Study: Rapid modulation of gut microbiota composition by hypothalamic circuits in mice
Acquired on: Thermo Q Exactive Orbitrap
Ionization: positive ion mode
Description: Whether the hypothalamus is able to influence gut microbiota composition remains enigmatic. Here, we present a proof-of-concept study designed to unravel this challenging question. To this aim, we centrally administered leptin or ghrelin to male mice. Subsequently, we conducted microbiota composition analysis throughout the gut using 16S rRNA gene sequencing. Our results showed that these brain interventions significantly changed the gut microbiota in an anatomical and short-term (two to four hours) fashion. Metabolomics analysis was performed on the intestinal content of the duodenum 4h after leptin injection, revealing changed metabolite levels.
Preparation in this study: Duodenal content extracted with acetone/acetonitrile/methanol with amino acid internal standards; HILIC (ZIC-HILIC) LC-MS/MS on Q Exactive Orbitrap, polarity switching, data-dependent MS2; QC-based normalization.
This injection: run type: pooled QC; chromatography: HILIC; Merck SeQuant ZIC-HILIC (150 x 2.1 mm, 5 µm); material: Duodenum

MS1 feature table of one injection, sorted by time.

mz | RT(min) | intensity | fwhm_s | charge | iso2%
181.028 | 20.62 | 6.0e5 | 42 | 1 | -
141.113 | 20.62 | 5.1e5 | 32 | - | -
102.034 | 20.62 | 1.3e5 | 38 | - | -
129.139 | 20.62 | 1.1e5 | 19 | - | -
210.964 | 20.62 | 1.0e5 | 45 | - | -
268.980 | 20.62 | 9.3e4 | 64 | - | -
122.547 | 20.62 | 8.9e4 | 32 | - | -
220.934 | 20.62 | 7.7e4 | 42 | - | -
207.989 | 20.62 | 6.8e4 | 38 | - | -
140.001 | 20.62 | 6.4e4 | 38 | - | -
312.942 | 20.62 | 6.4e4 | 42 | - | -
296.970 | 20.62 | 6.0e4 | 26 | - | -
241.961 | 20.62 | 5.6e4 | 58 | - | -
213.018 | 20.62 | 5.0e4 | 26 | - | -
82.053 | 20.62 | 4.6e4 | 29 | - | -
193.974 | 20.67 | 2.8e5 | 38 | - | -
184.003 | 20.67 | 2.7e5 | 42 | - | -
134.063 | 20.67 | 1.2e5 | 148 | - | -
244.035 | 20.67 | 3.6e4 | 35 | - | -
69.045 | 20.72 | 2.3e5 | 532 | - | -
313.960 | 20.72 | 4.5e4 | 26 | - | -
96.057 | 20.72 | 3.7e4 | 35 | - | -
177.102 | 20.78 | 2.4e5 | 22 | - | -
160.076 | 20.78 | 1.5e5 | 22 | - | -
108.057 | 20.78 | 6.3e4 | 26 | - | -
84.066 | 20.78 | 5.1e4 | 13 | - | -
155.093 | 20.88 | 7.6e4 | 22 | - | -
96.057 | 20.94 | 4.0e4 | 13 | - | -
88.076 | 21.15 | 1.3e6 | 48 | - | -
74.060 | 21.15 | 9.1e5 | 200 | - | -
141.113 | 21.15 | 4.9e5 | 35 | - | -
84.057 | 21.15 | 3.6e5 | 48 | - | -
61.040 | 21.15 | 2.9e5 | 116 | - | -
62.060 | 21.15 | 2.6e5 | 51 | - | -
75.100 | 21.15 | 2.1e5 | 496 | - | -
352.321 | 21.15 | 1.1e5 | 367 | - | -
134.063 | 21.15 | 1.1e5 | 42 | - | -
125.107 | 21.15 | 6.3e4 | 383 | - | -
60.045 | 21.21 | 1.9e5 | 23 | - | -
108.057 | 21.21 | 5.5e4 | 42 | - | -
114.063 | 21.21 | 4.9e4 | 48 | - | -
182.139 | 21.21 | 4.0e4 | 490 | - | -
76.076 | 21.64 | 1.5e5 | 71 | - | -
81.064 | 21.64 | 3.7e4 | 64 | - | -
111.092 | 21.69 | 6.2e4 | 110 | - | -
72.081 | 21.74 | 1.1e6 | 13 | 1 | -
60.045 | 21.91 | 1.7e5 | 36 | - | -
136.062 | 21.91 | 1.7e5 | 29 | - | -
61.029 | 21.91 | 1.5e5 | 782 | - | -
178.123 | 21.91 | 6.0e4 | 798 | - | -
88.076 | 21.96 | 1.2e6 | 80 | - | -
141.113 | 21.96 | 5.1e5 | 55 | - | -
84.057 | 21.96 | 3.6e5 | 16 | - | -
131.162 | 21.96 | 2.0e5 | 851 | - | -
123.085 | 21.96 | 1.8e5 | 619 | - | -
134.063 | 21.96 | 1.1e5 | 181 | - | -
83.081 | 21.96 | 1.0e5 | 16 | - | -
114.062 | 21.96 | 5.3e4 | 45 | - | -
83.040 | 22.07 | 1.3e5 | 55 | - | -
79.990 | 22.12 | 5.7e5 | 19 | - | -
150.058 | 22.12 | 5.5e5 | 58 | - | -
62.060 | 22.12 | 2.2e5 | 77 | - | -
83.058 | 22.18 | 3.8e5 | 55 | - | -
83.080 | 22.18 | 9.1e4 | 22 | - | -
108.057 | 22.18 | 5.8e4 | 68 | - | -
82.053 | 22.18 | 4.9e4 | 106 | - | -
110.060 | 22.39 | 1.2e5 | 71 | - | -
84.057 | 22.44 | 3.4e5 | 22 | - | -
60.045 | 22.44 | 1.7e5 | 38 | - | -
174.135 | 22.44 | 1.0e5 | 16 | - | -
132.987 | 22.44 | 5.2e4 | 129 | - | -
356.352 | 22.44 | 5.0e4 | 145 | - | -
199.917 | 22.44 | 3.8e4 | 119 | - | -
141.113 | 22.55 | 4.9e5 | 55 | - | -
79.990 | 22.71 | 5.3e5 | 106 | - | -
61.040 | 22.71 | 2.4e5 | 26 | - | -
230.915 | 22.71 | 4.5e4 | 116 | - | -
201.991 | 22.76 | 9.4e4 | 145 | - | -
197.001 | 22.82 | 5.3e5 | 461 | 1 | -
209.946 | 22.82 | 1.8e5 | 142 | - | -
141.958 | 22.82 | 8.8e4 | 284 | - | -
155.974 | 22.82 | 4.1e4 | 119 | - | -
88.076 | 22.87 | 1.3e6 | 26 | - | -
84.057 | 22.87 | 3.9e5 | 32 | - | -
213.983 | 22.87 | 1.3e5 | 136 | - | -
226.936 | 22.87 | 5.9e4 | 100 | - | -
223.962 | 22.87 | 5.3e4 | 84 | - | -
240.943 | 22.87 | 5.0e4 | 126 | - | -
250.972 | 22.87 | 4.9e4 | 90 | - | -
267.962 | 22.87 | 4.7e4 | 64 | - | -
195.005 | 22.87 | 3.9e4 | 110 | - | -
76.076 | 22.92 | 1.4e5 | 309 | - | -
154.990 | 22.92 | 7.5e4 | 184 | - | -
215.979 | 22.92 | 4.2e4 | 103 | - | -
83.081 | 22.98 | 1.2e5 | 42 | - | -
81.064 | 22.98 | 4.0e4 | 23 | - | -
62.060 | 23.03 | 1.8e5 | 71 | - | -
141.113 | 23.14 | 5.0e5 | 26 | - | -
165.925 | 23.14 | 1.0e5 | 132 | - | -
80.948 | 23.20 | 1.3e5 | 152 | - | -
